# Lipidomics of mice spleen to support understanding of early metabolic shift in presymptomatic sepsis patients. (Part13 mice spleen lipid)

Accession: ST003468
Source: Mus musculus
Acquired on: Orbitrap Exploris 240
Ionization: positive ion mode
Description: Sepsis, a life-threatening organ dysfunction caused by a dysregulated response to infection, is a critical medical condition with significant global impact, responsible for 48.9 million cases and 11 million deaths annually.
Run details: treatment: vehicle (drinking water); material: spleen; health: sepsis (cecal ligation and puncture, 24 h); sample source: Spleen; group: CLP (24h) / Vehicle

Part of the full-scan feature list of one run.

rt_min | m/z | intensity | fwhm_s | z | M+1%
13.70 | 709.514 | 9.5e5 | 32 | - | -
13.70 | 612.557 | 8.9e5 | 5 | 1 | 38
13.70 | 1414.222 | 7.5e5 | 4 | 1 | 104
13.70 | 1430.238 | 6.8e5 | 5 | 1 | 69
13.70 | 756.591 | 6.5e5 | 5 | 1 | 51
13.70 | 839.701 | 5.6e5 | 5 | 1 | 42
13.70 | 1267.261 | 4.5e5 | 3 | 1 | 115
13.70 | 1117.347 | 3.2e5 | 6 | 1 | 61
13.70 | 672.593 | 2.8e5 | 4 | - | -
13.72 | 617.512 | 1.1e6 | 3 | 1 | 45
13.72 | 633.486 | 4.7e5 | 3 | - | -
13.73 | 771.638 | 4.8e5 | 4 | - | -
13.74 | 892.679 | 3.1e6 | 5 | 1 | 55
13.74 | 951.325 | 2.1e6 | 3 | - | -
13.74 | 950.324 | 2.0e6 | 3 | - | -
13.74 | 683.502 | 2.0e6 | 4 | 1 | 44
13.74 | 1324.173 | 1.2e6 | 3 | 1 | 123
13.74 | 1338.189 | 1.1e6 | 3 | 1 | 120
13.74 | 978.354 | 9.8e5 | 3 | 1 | 70
13.74 | 964.338 | 9.4e5 | 3 | 1 | 90
13.74 | 690.605 | 6.1e5 | 3 | - | -
13.74 | 613.462 | 5.8e5 | 4 | - | -
13.74 | 704.618 | 5.6e5 | 3 | - | -
13.74 | 1318.073 | 4.9e5 | 3 | 1 | 96
13.74 | 1115.352 | 4.7e5 | 3 | - | -
13.74 | 724.534 | 4.4e5 | 14 | - | -
13.74 | 482.405 | 3.6e5 | 15 | - | -
13.74 | 686.552 | 3.4e5 | 5 | - | -
13.74 | 944.221 | 2.9e5 | 3 | - | -
13.74 | 1311.260 | 2.8e5 | 11 | - | -
13.75 | 1210.276 | 8.9e5 | 10 | 1 | 64
13.75 | 1206.295 | 5.4e5 | 6 | - | -
13.76 | 866.664 | 1.6e6 | 5 | 1 | 53
13.76 | 908.279 | 1.3e6 | 8 | - | -
13.76 | 909.280 | 1.2e6 | 8 | 1 | 79
13.76 | 653.572 | 5.3e5 | 4 | 1 | 53
13.76 | 1265.345 | 3.0e5 | 6 | - | -
13.76 | 893.299 | 2.7e5 | 8 | - | -
13.77 | 890.234 | 3.2e6 | 5 | 1 | 79
13.77 | 889.233 | 3.1e6 | 5 | - | -
